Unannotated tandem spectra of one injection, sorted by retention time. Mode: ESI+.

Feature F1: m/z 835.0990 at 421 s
146.982:88; 184.073:113; 629.549:130; 630.551:57; 651.529:1000; 652.533:332; 747.603:61; 775.522:954;
776.525:475; 812.615:59; 832.929:61; 835.095:267

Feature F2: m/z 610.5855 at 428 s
59.063:134; 311.253:11; 312.260:30; 313.263:16; 338.269:13; 338.282:18; 339.283:18; 369.362:13;
534.529:11; 552.535:25; 575.494:126; 592.573:20; 593.509:36; 610.586:1000

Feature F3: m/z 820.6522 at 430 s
184.074:717; 637.546:45; 679.563:41; 760.536:36; 761.536:220; 762.597:1000

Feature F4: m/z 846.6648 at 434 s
184.073:238; 788.615:1000

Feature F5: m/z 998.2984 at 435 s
266.997:62; 281.052:77; 341.017:65; 355.072:186; 371.103:188; 429.089:139; 445.120:128; 503.102:82;
921.584:21; 921.624:35; 963.224:63; 963.277:23; 981.620:32; 998.286:1000

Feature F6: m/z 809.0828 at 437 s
184.074:276; 624.566:248; 625.570:699; 626.583:90; 650.585:60; 748.557:296; 749.565:1000; 750.570:165;
751.526:169; 774.576:99; 781.617:67; 783.633:138; 784.582:193; 784.634:60

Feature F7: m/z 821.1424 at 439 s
184.074:1000; 637.564:72; 749.559:146; 761.553:163; 762.586:636; 763.605:286; 774.562:77; 775.581:74;
807.621:351; 808.573:87; 808.631:188; 814.621:81; 819.033:76; 821.149:102

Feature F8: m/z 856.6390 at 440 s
184.074:163; 798.633:1000; 856.638:736

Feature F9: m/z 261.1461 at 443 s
54.992:98; 98.976:1000; 99.981:143; 140.003:412; 141.009:148; 141.034:131; 141.043:174; 158.990:167;
159.034:204; 160.036:399; 201.060:208; 219.095:98; 226.184:132; 244.155:103

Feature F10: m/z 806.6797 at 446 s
184.074:317; 623.499:48; 665.584:180; 747.494:56; 748.620:1000

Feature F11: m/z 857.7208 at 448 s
184.074:161; 799.665:1000

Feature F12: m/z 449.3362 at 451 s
59.063:747; 162.945:64; 222.018:41; 262.249:71; 410.301:128; 419.309:759; 419.810:61; 420.310:24;
449.336:1000

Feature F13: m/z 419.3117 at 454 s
71.085:35; 89.117:23; 127.146:14; 149.022:174; 162.946:58; 167.030:21; 184.081:33; 275.167:109;
288.189:56; 293.176:21; 410.304:259; 419.309:1000

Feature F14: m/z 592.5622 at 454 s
236.236:49; 262.253:369; 264.266:90; 280.262:86; 282.276:53; 544.567:49; 556.538:93; 574.551:1000;
592.558:333

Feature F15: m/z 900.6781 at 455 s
184.073:172; 322.117:26; 602.358:37; 813.680:600; 841.549:20; 842.647:55; 900.673:1000

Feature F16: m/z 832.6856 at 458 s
184.075:247; 386.283:72; 612.605:430; 630.618:463; 670.622:49; 691.585:91; 773.510:59; 774.630:1000;
792.543:89; 792.575:70; 803.121:508; 813.681:204; 829.995:54

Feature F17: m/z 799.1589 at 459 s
184.073:561; 185.080:34; 626.581:213; 627.590:108; 750.574:282; 751.573:198; 762.591:40; 769.638:43;
787.666:1000; 788.668:815; 799.158:288

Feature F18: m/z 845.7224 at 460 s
184.074:165; 787.666:1000; 845.714:173

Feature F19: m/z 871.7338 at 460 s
184.073:159; 813.683:1000; 871.728:151

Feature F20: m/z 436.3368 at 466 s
57.074:33; 84.082:59; 149.023:1000; 167.038:292; 248.131:136; 275.162:143; 279.161:288; 353.197:81;
391.275:861

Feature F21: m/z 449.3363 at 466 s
59.063:726; 366.231:24; 410.334:44; 418.831:64; 419.330:109; 449.337:1000

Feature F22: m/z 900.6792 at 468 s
184.073:104; 717.599:16; 813.680:219; 840.594:9; 841.596:66; 842.663:36; 900.673:1000

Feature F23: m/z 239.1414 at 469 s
77.042:39; 84.084:47; 105.036:98; 127.049:76; 154.087:52; 155.042:114; 155.078:36; 163.075:64;
169.096:62; 170.080:63; 197.097:265; 197.134:85; 222.163:38; 239.141:1000

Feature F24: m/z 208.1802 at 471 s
84.081:55; 107.057:187; 124.085:533; 162.101:357; 166.132:491; 208.183:1000

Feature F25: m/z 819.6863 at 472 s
184.073:621; 185.073:83; 429.242:90; 634.580:159; 760.630:197; 761.583:1000; 765.583:123; 765.616:87;
801.681:314; 802.682:372; 803.686:193; 814.665:100; 814.698:250; 815.692:264

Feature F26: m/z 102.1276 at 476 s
58.069:80; 60.048:365; 60.085:303; 72.084:18; 74.099:54; 102.130:1000

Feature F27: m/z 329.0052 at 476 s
98.986:1000; 174.993:386; 176.989:222; 250.995:222; 252.995:578; 329.004:912

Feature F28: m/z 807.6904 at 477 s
184.076:15; 360.256:6; 387.288:28; 388.293:19; 420.328:13; 421.327:16; 594.619:11; 618.610:7;
624.625:68; 666.589:15; 748.616:204; 801.693:12; 807.685:1000

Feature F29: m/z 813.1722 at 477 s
184.074:1000; 619.623:48; 640.594:92; 641.603:60; 764.585:217; 765.599:188; 794.644:54; 794.671:53;
794.696:66; 795.655:48; 801.683:769; 802.651:107; 802.690:650; 813.163:435

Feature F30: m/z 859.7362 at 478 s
184.074:193; 801.680:1000

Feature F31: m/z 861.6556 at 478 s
184.073:26; 522.850:11; 678.607:46; 720.639:15; 760.580:14; 764.590:10; 801.446:10; 802.590:156;
802.666:10; 803.691:141; 823.659:68; 824.683:20; 831.636:26; 861.656:1000

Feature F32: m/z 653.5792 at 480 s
59.063:291; 88.114:66; 236.232:26; 337.266:22; 355.282:31; 576.566:143; 577.569:52; 594.587:26;
617.589:25; 618.557:98; 635.580:22; 636.383:23; 651.539:27; 653.581:1000

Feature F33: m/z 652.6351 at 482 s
59.067:135; 263.253:166; 286.280:92; 337.264:100; 339.280:75; 339.299:100; 351.290:128; 354.317:179;
355.276:103; 616.601:389; 617.536:406; 617.563:164; 617.606:102; 634.605:1000

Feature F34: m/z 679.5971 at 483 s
59.063:1000; 60.068:43; 102.128:63; 262.255:105; 581.548:56; 602.583:288; 603.590:178; 620.595:184;
621.613:87; 662.528:63

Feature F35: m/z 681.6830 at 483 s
59.063:87; 495.262:83; 496.270:73; 551.324:31; 552.337:129; 604.589:41; 608.382:239; 664.456:1000;
664.606:37; 681.679:158

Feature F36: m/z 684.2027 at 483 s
147.065:12; 207.032:24; 221.084:56; 267.001:17; 281.053:29; 295.103:15; 341.017:187; 355.070:114;
400.982:27; 429.087:279; 489.055:11; 684.201:1000

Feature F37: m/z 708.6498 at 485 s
88.113:846; 89.114:71; 495.260:119; 551.309:95; 593.515:93; 602.593:55; 603.582:357; 607.387:159;
620.608:68; 621.594:154; 663.452:400; 667.227:117; 690.508:47; 708.655:1000

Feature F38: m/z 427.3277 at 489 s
104.105:8; 118.924:17; 136.931:15; 162.947:155; 184.070:7; 184.082:17; 185.115:7; 222.020:40;
264.270:97; 308.216:9; 376.385:20; 418.317:225; 427.326:1000

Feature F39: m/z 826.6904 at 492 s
184.073:385; 436.339:31; 654.612:124; 778.604:294; 815.695:1000; 816.695:53

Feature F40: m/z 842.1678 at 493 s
184.073:364; 392.382:14; 526.341:35; 614.611:21; 632.629:38; 782.574:20; 782.646:20; 783.549:26;
784.571:25; 784.600:25; 809.626:16; 812.610:24; 823.731:16; 842.160:1000

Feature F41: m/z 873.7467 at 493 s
184.074:148; 786.594:33; 815.697:1000; 873.738:186

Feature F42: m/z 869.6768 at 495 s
184.073:40; 654.617:37; 655.622:20; 778.605:79; 779.614:58; 782.567:69; 810.589:35; 811.601:70;
837.681:345; 838.683:270; 839.682:23; 841.608:81; 842.610:61; 869.674:1000

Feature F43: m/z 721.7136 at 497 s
88.114:245; 262.254:30; 370.356:7; 451.217:9; 580.536:39; 598.588:14; 616.600:162; 622.611:8;
634.611:71; 721.714:1000

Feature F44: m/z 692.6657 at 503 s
59.062:65; 280.257:43; 298.268:23; 369.347:52; 395.329:21; 412.429:48; 454.433:28; 616.596:46;
630.606:40; 656.584:54; 657.573:47; 674.646:27; 674.692:20; 692.660:1000

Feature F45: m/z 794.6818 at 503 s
184.071:48; 264.270:108; 282.286:5; 308.298:8; 434.327:6; 503.413:9; 521.417:6; 602.643:16;
614.629:54; 616.638:29; 632.633:18; 644.603:5; 759.625:14; 794.684:1000

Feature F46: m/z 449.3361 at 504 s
59.064:551; 389.192:22; 449.336:1000

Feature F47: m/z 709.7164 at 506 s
88.114:381; 264.268:37; 586.586:18; 604.598:234; 622.609:90; 709.714:1000

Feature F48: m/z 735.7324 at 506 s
88.113:347; 264.269:36; 612.608:17; 630.616:242; 648.629:110; 733.377:11; 735.732:1000

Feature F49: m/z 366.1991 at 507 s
88.112:366; 201.047:169; 223.108:32; 279.094:1000; 282.176:46; 366.204:376

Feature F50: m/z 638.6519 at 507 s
59.064:141; 88.111:71; 339.291:433; 597.453:446; 602.618:87; 603.517:353; 603.549:219; 620.583:111;
620.616:174; 620.627:122; 620.644:111; 621.307:222; 621.550:111; 638.654:1000

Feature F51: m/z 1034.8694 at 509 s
413.266:131; 644.592:1000; 1034.862:545

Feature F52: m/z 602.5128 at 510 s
88.114:573; 515.356:29; 525.204:44; 585.449:31; 602.513:1000

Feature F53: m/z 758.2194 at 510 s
147.066:19; 184.072:11; 207.033:16; 221.084:40; 266.999:10; 281.050:185; 295.103:9; 326.966:15;
341.017:87; 355.068:57; 415.035:59; 429.087:102; 503.108:138; 758.219:1000

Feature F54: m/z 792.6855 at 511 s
88.113:511; 184.074:429; 308.295:197; 310.310:555; 385.268:526; 387.288:237; 491.370:340; 493.382:1000;
495.405:212; 603.525:401; 603.550:198; 607.571:707; 641.540:319; 641.560:273

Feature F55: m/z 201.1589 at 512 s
58.071:101; 75.057:67; 83.002:61; 84.086:46; 98.980:185; 115.985:36; 117.105:90; 128.962:38;
141.006:53; 142.083:119; 159.111:105; 159.145:56; 159.972:119; 201.160:1000

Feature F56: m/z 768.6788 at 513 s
88.113:187; 184.072:375; 282.280:399; 310.307:178; 361.266:153; 369.348:155; 389.299:366; 579.544:120;
627.536:787; 670.622:104; 708.560:376; 709.526:134; 750.567:138; 768.689:1000

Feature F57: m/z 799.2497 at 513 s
59.060:12; 59.065:40; 149.033:45; 184.073:101; 391.281:58; 391.300:21; 392.295:21; 799.246:1000

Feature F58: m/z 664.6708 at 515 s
59.063:43; 278.281:119; 279.287:176; 280.289:36; 552.334:52; 577.424:45; 606.615:35; 628.618:39;
628.634:39; 629.544:254; 644.635:47; 646.642:1000; 647.541:40; 647.675:41

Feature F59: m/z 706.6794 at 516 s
59.063:89; 333.277:39; 339.292:35; 367.340:26; 385.348:209; 407.316:17; 411.351:23; 547.475:24;
601.504:13; 629.536:16; 630.622:29; 671.563:64; 689.569:77; 706.679:1000

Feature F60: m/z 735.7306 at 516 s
88.113:203; 184.072:18; 252.266:19; 262.252:20; 264.267:123; 282.279:37; 339.291:24; 600.612:43;
618.618:515; 630.616:124; 636.628:194; 648.627:66; 718.547:20; 735.733:1000

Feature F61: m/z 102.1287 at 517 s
58.069:116; 60.048:449; 60.084:345; 72.083:16; 74.098:77; 102.129:1000

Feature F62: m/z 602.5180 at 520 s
88.113:734; 212.115:114; 264.272:36; 417.250:23; 441.389:23; 584.555:108; 585.592:54; 602.520:1000

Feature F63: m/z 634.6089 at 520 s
88.114:210; 250.248:425; 262.254:217; 265.261:219; 291.229:229; 368.383:343; 431.377:93; 533.340:929;
599.588:329; 616.589:222; 616.608:888; 616.631:500; 617.411:1000; 617.505:667

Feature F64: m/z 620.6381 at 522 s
237.236:12; 250.257:12; 251.255:37; 265.269:24; 266.282:124; 280.293:10; 280.305:10; 284.293:19;
354.371:34; 533.348:10; 602.620:171; 603.413:19; 603.606:11; 620.629:1000

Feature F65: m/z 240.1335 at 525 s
84.083:115; 85.041:386; 114.030:64; 127.087:703; 128.053:67; 149.026:81; 164.077:85; 180.078:89;
180.979:119; 181.117:59; 195.124:55; 198.084:90; 198.129:112; 240.136:1000

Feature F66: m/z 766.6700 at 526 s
88.113:154; 102.128:18; 184.074:29; 282.278:39; 308.293:21; 310.305:11; 361.273:13; 387.289:20;
581.544:52; 625.514:11; 684.616:47; 706.499:41; 748.528:13; 766.665:1000

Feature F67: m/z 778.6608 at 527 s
221.047:158; 237.040:33; 461.294:63; 473.329:271; 489.325:38; 579.536:32; 713.571:39; 725.608:106;
743.619:969; 761.631:100; 778.656:1000

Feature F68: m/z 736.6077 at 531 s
179.001:125; 194.995:25; 431.283:205; 619.623:23; 635.653:51; 672.621:120; 683.566:106; 701.572:510;
718.613:31; 719.499:43; 719.525:29; 719.570:58; 719.597:62; 736.610:1000

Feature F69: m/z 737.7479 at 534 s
88.114:501; 264.268:59; 614.622:28; 632.631:339; 650.642:139; 737.745:1000

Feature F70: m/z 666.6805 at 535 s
59.064:60; 264.270:66; 265.268:24; 278.284:19; 298.303:40; 311.298:20; 369.348:225; 631.531:36;
631.569:29; 648.660:337; 649.555:34; 649.626:59; 649.652:44; 666.676:1000

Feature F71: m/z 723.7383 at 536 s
59.063:29; 88.113:154; 89.116:32; 264.264:28; 369.355:40; 370.357:49; 580.536:28; 608.569:69;
632.634:65; 636.651:42; 646.658:27; 650.644:33; 663.454:64; 723.743:1000

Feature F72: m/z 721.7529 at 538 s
88.113:370; 580.541:13; 616.639:19; 634.648:129; 658.646:14; 721.754:1000

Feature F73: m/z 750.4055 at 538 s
709.378:1000; 750.405:142

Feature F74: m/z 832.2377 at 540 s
147.064:8; 184.073:26; 221.084:40; 266.999:12; 281.051:64; 295.105:9; 341.017:24; 355.070:213;
415.036:22; 429.088:42; 503.106:34; 577.128:15; 815.218:10; 832.239:1000

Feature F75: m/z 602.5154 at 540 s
88.113:477; 602.511:1000

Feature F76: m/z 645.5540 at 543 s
135.117:35; 147.115:40; 161.131:33; 183.210:39; 247.243:43; 277.214:69; 281.188:60; 367.333:150;
369.351:1000; 459.257:44; 460.284:32; 463.380:44; 463.400:37

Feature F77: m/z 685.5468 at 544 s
183.175:10; 211.203:11; 317.212:50; 369.351:52; 411.345:79; 412.350:120; 439.377:125; 440.381:210;
467.407:133; 468.412:336; 495.441:55; 496.443:169; 524.473:37; 685.552:1000

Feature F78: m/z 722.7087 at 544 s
59.063:89; 339.291:9; 369.349:64; 423.348:12; 425.375:18; 449.362:8; 521.463:12; 607.563:41;
623.643:9; 646.646:26; 687.619:12; 704.684:14; 705.498:9; 722.710:1000

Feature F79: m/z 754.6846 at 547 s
88.114:239; 102.128:19; 184.073:16; 523.480:16; 551.500:84; 639.576:14; 649.668:20; 672.624:16;
695.458:16; 696.645:30; 719.597:22; 737.537:14; 737.681:17; 754.689:1000

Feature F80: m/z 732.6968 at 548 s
88.113:131; 184.073:43; 337.277:7; 369.349:8; 370.355:15; 371.359:9; 411.359:8; 547.330:9;
645.601:6; 672.591:9; 697.580:10; 697.610:15; 715.609:12; 732.695:1000

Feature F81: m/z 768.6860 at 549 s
88.114:127; 102.129:47; 184.073:128; 369.361:17; 389.295:25; 579.529:29; 609.867:16; 627.535:132;
653.536:16; 681.575:31; 683.614:18; 686.628:23; 709.504:22; 768.675:1000

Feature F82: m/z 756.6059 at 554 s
184.072:13; 337.240:196; 397.292:23; 416.310:11; 696.584:351; 756.604:1000

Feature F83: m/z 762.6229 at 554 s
463.376:44; 465.392:176; 491.407:126; 519.439:61; 545.454:59; 547.471:31; 573.485:110; 601.516:34;
680.618:1000; 702.603:59

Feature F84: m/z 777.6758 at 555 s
59.063:49; 88.113:24; 264.263:22; 640.627:17; 641.626:75; 660.658:197; 676.674:22; 678.674:55;
717.445:19; 717.476:21; 717.590:21; 759.605:16; 775.201:26; 777.664:1000

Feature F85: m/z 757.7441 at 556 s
100.112:162; 184.073:72; 264.269:23; 337.247:71; 338.224:32; 338.241:20; 669.565:100; 672.624:22;
696.605:23; 697.583:136; 739.730:23; 740.516:31; 740.606:23; 757.739:1000

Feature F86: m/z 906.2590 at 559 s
147.065:8; 207.032:12; 221.084:36; 267.000:9; 281.051:40; 295.103:13; 341.018:52; 355.069:127;
415.034:11; 429.088:182; 503.107:15; 577.125:8; 889.228:11; 906.255:1000

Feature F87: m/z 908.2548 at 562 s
221.083:24; 281.051:28; 341.019:23; 343.017:18; 355.071:59; 356.072:28; 357.067:31; 429.089:68;
430.090:40; 431.087:61; 597.489:111; 599.500:47; 891.708:40; 908.257:1000

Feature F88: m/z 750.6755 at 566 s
88.113:1000; 451.380:98; 453.389:123; 477.386:168; 479.411:176; 493.426:151; 505.425:107; 521.449:193;
549.484:655; 563.501:69; 709.400:84; 715.595:93; 715.652:84; 733.740:109

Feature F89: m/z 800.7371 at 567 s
184.073:119; 262.256:111; 264.268:223; 479.408:174; 502.495:157; 518.492:339; 520.502:436; 520.521:115;
544.508:100; 599.500:215; 699.496:137; 782.740:836; 783.672:165; 800.739:1000

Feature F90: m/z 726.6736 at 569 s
88.113:104; 325.301:10; 411.360:9; 453.391:46; 467.408:54; 481.413:23; 481.431:68; 495.437:26;
509.452:82; 537.497:10; 611.533:11; 685.436:11; 691.646:31; 726.670:1000

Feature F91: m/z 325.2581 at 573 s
88.114:1000; 127.087:59; 157.100:52; 223.106:191; 224.110:62; 225.153:62; 238.153:313; 242.142:81;
242.186:113; 266.150:85; 266.181:136; 283.177:123; 307.221:73; 325.254:320

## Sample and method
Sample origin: Homo sapiens
Treatment: peak exercise
Clinical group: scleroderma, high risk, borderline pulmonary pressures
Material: plasma
Method: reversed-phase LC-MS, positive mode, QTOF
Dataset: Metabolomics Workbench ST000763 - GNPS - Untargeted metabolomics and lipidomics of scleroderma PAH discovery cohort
